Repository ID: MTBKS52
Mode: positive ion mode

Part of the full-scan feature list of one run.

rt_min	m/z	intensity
15.72	672.636	5.9e1
15.72	659.632	5.2e1
15.72	615.558	4.7e1
15.72	599.484	3.9e1
15.73	537.520	6.3e1
15.73	750.735	1.7e1
15.74	522.509	1.2e2
15.74	650.660	1.2e2
15.74	662.661	1.0e2
15.74	546.510	7.6e1
15.74	563.543	6.4e1
15.74	583.603	5.0e1
15.74	226.956	4.3e1
15.74	468.466	3.1e1
15.74	737.738	1.6e1
15.75	616.591	1.1e2
15.75	551.539	7.7e1
15.75	589.565	6.7e1
15.75	585.520	3.2e1
15.75	709.641	2.1e1
15.75	632.626	1.1e2
15.75	539.542	7.3e1
15.75	692.690	6.3e1
15.75	629.595	5.7e1
15.75	521.491	4.1e1
15.75	746.753	3.0e1
15.76	630.601	1.0e2
15.76	579.574	1.0e2
15.76	605.592	8.5e1
15.76	619.593	7.1e1
15.76	523.504	5.9e1
15.76	718.715	4.4e1
15.76	479.454	1.8e1
15.77	407.330	9.1e1
15.77	706.737	4.2e1
15.77	146.990	3.9e1
15.77	731.684	2.3e1
15.78	632.612	1.1e2
15.78	660.640	1.0e2
15.78	607.599	9.2e1
15.78	591.575	7.8e1
15.78	688.678	6.8e1
15.78	680.702	4.8e1
15.79	646.630	1.2e2
15.79	662.671	1.1e2
15.79	628.587	7.2e1
15.79	182.971	6.6e1
15.79	138.980	2.0e1
15.80	658.633	8.6e1
15.80	558.499	5.3e1
15.80	712.659	3.3e1
15.80	600.560	8.0e1
15.80	354.200	5.4e1
15.80	495.466	3.0e1
15.80	456.452	3.0e1
15.81	506.259	8.2e1
15.81	672.648	6.8e1
15.81	645.620	5.4e1
15.81	685.663	2.8e1
15.81	464.424	2.2e1
15.82	496.490	8.6e1
15.82	621.612	8.1e1
15.82	465.268	7.1e1
15.82	518.464	4.6e1
15.82	100.010	3.0e1
15.82	114.019	1.7e1
15.83	687.659	4.3e1
15.83	768.742	1.9e1
15.84	629.582	5.0e1
15.84	129.995	1.8e1
15.85	565.554	8.7e1
15.85	652.665	8.6e1
15.85	633.629	8.3e1
15.85	572.525	7.5e1
15.85	657.609	3.7e1
15.85	673.678	3.5e1
15.85	784.742	1.3e1
15.86	646.641	1.2e2
15.86	560.525	9.3e1
15.86	546.511	7.3e1
15.86	701.687	3.2e1
15.86	678.693	6.9e1
15.86	499.513	2.9e1
15.87	672.648	7.1e1
15.87	702.701	6.1e1
15.87	226.956	4.7e1
15.87	712.676	3.7e1
15.87	458.486	2.9e1
15.87	505.459	2.6e1
15.87	456.461	2.3e1
15.88	510.507	1.0e2
15.88	551.541	8.4e1
15.88	482.474	7.1e1
15.88	525.526	6.4e1
15.88	700.665	5.1e1
15.88	145.963	3.8e1
15.88	531.514	1.8e1
15.89	508.497	8.4e1
15.89	670.631	5.9e1
15.89	583.612	4.9e1
15.89	655.621	2.9e1
15.89	472.499	2.7e1
15.89	103.961	2.6e1
15.89	365.123	2.3e1
15.89	454.436	2.1e1
15.90	649.652	7.2e1
15.90	680.699	7.0e1
15.90	111.523	6.7e1
15.90	589.562	6.1e1
15.90	504.462	3.4e1
15.90	497.513	3.0e1
15.91	650.663	1.2e2
15.91	567.574	1.1e2
15.91	522.509	1.1e2
15.91	666.680	9.1e1
15.91	184.992	8.9e1
15.91	494.470	6.4e1
15.91	141.000	5.7e1
15.91	535.510	5.6e1
15.91	284.923	1.0e1
15.91	498.508	7.7e1
15.91	633.615	7.7e1
15.91	556.578	6.4e1
15.91	687.651	4.3e1
15.91	500.523	3.6e1
15.92	595.608	9.5e1
15.92	563.549	8.3e1
15.92	537.535	7.2e1
15.92	686.672	6.5e1
15.92	601.561	5.4e1
15.92	513.528	3.9e1
15.93	674.671	1.0e2
15.93	510.498	9.3e1
15.93	640.625	7.7e1
15.93	672.658	7.3e1
15.93	697.635	2.7e1
15.93	472.491	2.5e1
15.93	529.552	1.8e1
15.94	555.573	6.7e1
15.94	706.733	5.5e1
15.95	644.609	1.0e2
15.95	139.993	9.6e1
15.95	605.587	8.4e1
15.95	143.963	6.9e1
15.95	680.734	5.0e1
15.95	543.567	3.1e1
15.95	490.447	2.5e1
15.96	591.576	8.8e1
15.96	508.486	7.9e1
15.96	184.990	7.1e1
15.96	720.728	4.9e1
15.96	103.956	2.2e1
15.97	546.513	7.1e1
15.97	484.490	5.4e1
15.97	532.490	5.3e1
15.97	726.703	3.9e1
15.97	593.587	9.8e1
15.97	614.568	8.0e1
15.98	602.580	1.2e2
15.98	567.564	8.5e1
15.98	678.687	7.5e1
15.98	520.486	7.3e1
15.98	698.672	5.4e1
15.98	473.231	4.2e1
15.98	158.969	3.4e1
15.98	705.699	2.8e1
15.98	136.029	2.8e1
15.98	145.955	2.8e1
15.98	722.763	2.6e1
15.98	599.614	2.6e1
15.99	662.663	1.2e2
15.99	664.668	9.6e1
15.99	569.576	8.8e1
15.99	527.234	8.5e1
15.99	226.964	8.2e1
15.99	635.634	7.7e1
15.99	546.506	6.9e1
16.00	593.596	9.8e1
16.00	586.538	6.6e1
16.00	716.691	5.3e1
16.00	228.201	5.0e1
16.01	510.508	9.4e1
16.01	690.688	7.8e1
16.01	572.528	6.7e1
16.01	158.974	4.6e1
16.02	332.298	1.0e2
16.02	184.994	1.0e2
16.02	611.632	6.4e1
16.02	506.470	5.2e1
16.02	707.704	3.0e1
16.02	571.478	2.1e1
16.02	540.557	1.2e2
16.02	623.644	8.1e1
16.02	659.622	6.1e1
16.02	113.014	2.7e1
16.03	581.590	1.1e2
16.03	509.484	4.5e1
16.03	720.762	4.4e1
16.04	614.579	7.3e1
16.04	702.684	6.3e1
16.04	525.522	6.0e1
16.04	671.622	4.3e1
16.04	721.731	3.0e1
16.04	102.093	2.3e1
16.05	588.559	1.1e2
16.05	700.669	6.3e1
16.05	716.709	5.8e1
16.05	507.481	3.2e1
16.06	595.598	1.1e2
16.06	674.671	9.6e1
16.06	553.557	8.3e1
16.06	661.629	6.6e1
16.06	539.546	6.4e1
16.06	112.522	4.2e1
16.06	584.643	3.7e1
16.06	495.487	3.0e1
16.06	186.152	1.4e1
16.07	676.673	9.5e1
16.07	603.573	6.6e1
16.07	575.538	5.7e1
16.07	112.519	2.4e1
16.08	534.509	9.1e1
16.08	577.560	7.7e1
16.08	629.589	5.7e1
16.08	532.475	5.2e1
16.08	494.467	4.9e1
16.08	480.448	3.9e1
16.08	170.097	1.4e1
16.08	624.627	1.0e2
16.08	548.531	9.6e1
16.08	406.335	9.4e1
16.08	678.695	8.4e1
16.08	338.347	6.0e1
16.08	601.542	5.3e1
16.08	558.490	5.0e1
16.08	570.489	3.9e1
16.08	115.091	1.4e1
16.09	664.681	9.8e1
16.09	129.994	2.1e1
16.10	548.519	1.2e2
16.10	614.568	8.9e1
16.10	637.642	7.4e1
16.10	684.655	5.1e1
16.10	182.969	3.3e1
16.11	633.626	9.0e1
16.11	520.494	8.6e1
16.11	591.569	8.5e1
16.11	690.700	8.1e1
16.11	704.714	6.7e1
16.11	141.987	3.8e1
16.11	476.412	1.6e1
16.12	646.630	1.2e2
16.12	644.627	1.1e2
16.12	616.582	1.0e2
16.12	144.986	8.9e1
16.12	635.620	8.8e1
16.12	482.475	5.6e1
16.12	659.626	5.3e1
16.12	535.507	5.1e1
16.12	547.508	4.6e1
16.12	545.488	2.9e1
16.12	702.886	1.8e1
16.13	635.640	8.2e1
16.13	631.588	7.0e1
16.13	704.699	6.3e1
16.13	700.683	5.7e1
16.13	763.740	2.4e1
16.13	593.590	9.5e1
16.13	688.687	8.2e1
16.13	597.602	6.0e1
16.13	643.593	5.8e1
16.13	113.018	2.8e1
16.13	421.347	2.0e1
16.14	610.636	1.2e2
16.14	650.652	1.2e2
16.14	565.547	8.8e1
16.14	526.547	8.4e1
16.14	589.543	6.5e1
16.14	525.517	5.9e1
16.14	146.985	5.1e1
16.14	571.500	2.7e1
16.14	223.991	2.5e1
16.14	784.757	2.1e1
16.15	660.642	1.1e2
16.15	144.989	1.0e2
16.15	674.653	8.3e1
16.15	623.618	8.2e1
16.15	601.557	4.9e1
16.15	725.654	2.9e1
16.15	447.248	2.8e1
16.15	528.238	2.2e1
16.16	569.585	8.1e1
16.16	702.679	6.7e1
16.16	506.261	2.9e1
16.16	634.886	1.7e1
16.17	630.601	1.1e2
16.17	510.508	9.3e1
16.17	103.960	3.0e1
16.17	742.745	2.8e1
16.17	768.741	2.0e1
16.18	623.632	9.1e1
16.18	522.515	8.8e1
16.18	184.994	5.2e1
16.18	559.512	3.8e1
16.18	545.466	3.5e1
16.18	695.710	2.8e1
16.18	760.724	2.8e1
16.19	624.639	1.1e2
16.19	676.677	9.5e1
16.19	614.583	7.8e1
16.19	615.569	6.3e1
16.19	638.649	1.1e2
16.19	546.493	6.9e1
16.19	468.464	3.6e1
16.19	729.708	3.3e1
16.20	610.625	1.1e2
16.20	579.574	8.2e1
16.20	555.571	6.2e1
16.20	744.738	4.3e1
16.20	469.934	2.1e1
16.21	570.597	4.8e1
16.21	509.492	4.6e1
16.21	685.660	4.1e1
16.21	140.999	2.9e1
16.21	454.434	2.1e1
16.22	565.557	9.0e1
16.22	684.644	7.0e1
16.22	718.719	5.8e1
16.23	638.663	9.2e1
16.23	642.606	7.5e1
16.23	686.665	7.2e1
16.23	671.627	5.5e1
16.23	625.632	5.5e1
16.23	694.725	4.8e1
16.23	714.701	4.8e1
16.24	628.590	8.6e1
16.24	560.515	7.9e1
16.24	656.617	6.6e1
16.24	675.662	6.4e1
16.24	362.931	4.4e1
16.24	669.612	2.8e1
16.24	536.526	1.2e2
16.24	605.585	9.6e1
16.24	508.494	7.5e1
16.24	546.508	7.5e1
16.24	539.537	6.6e1
16.24	505.471	3.1e1
16.25	581.583	9.3e1
16.25	587.536	5.3e1
16.25	667.685	5.2e1
16.25	504.452	3.2e1
16.25	619.438	1.7e1
16.26	624.624	1.1e2
16.26	635.157	1.1e2
16.26	574.547	1.0e2
16.26	534.508	9.6e1
16.26	512.512	8.6e1
16.26	549.532	6.1e1
16.26	597.623	5.9e1
16.26	499.505	2.8e1
16.27	607.598	1.1e2
16.27	674.672	8.7e1
16.27	589.555	7.4e1
16.27	521.497	3.7e1
16.28	629.588	6.1e1
16.29	619.598	9.9e1
16.29	588.564	9.8e1
16.29	621.618	9.7e1
16.29	572.536	6.3e1
16.29	338.349	6.0e1
16.29	129.994	3.1e1
16.30	602.567	1.2e2
16.30	579.580	9.2e1
16.30	533.491	4.0e1
16.30	514.539	3.9e1
16.30	583.599	6.9e1
16.30	612.544	4.5e1
16.31	658.636	9.7e1
16.32	662.670	1.1e2
16.32	628.585	8.4e1
16.32	682.643	5.2e1
16.32	186.155	2.3e1
16.33	144.986	8.1e1
16.33	549.511	6.2e1
16.33	430.920	5.9e1
16.33	561.519	5.1e1
16.34	624.639	1.1e2
16.34	758.724	2.5e1
16.35	616.581	1.1e2
16.35	664.683	9.3e1
16.35	579.553	6.8e1
16.35	546.500	6.4e1
16.35	141.988	2.3e1
16.35	524.529	1.0e2
16.35	551.543	7.6e1
16.35	730.715	4.2e1
16.35	746.776	3.3e1
16.36	678.690	9.0e1
16.36	567.572	7.7e1
16.36	704.706	7.3e1
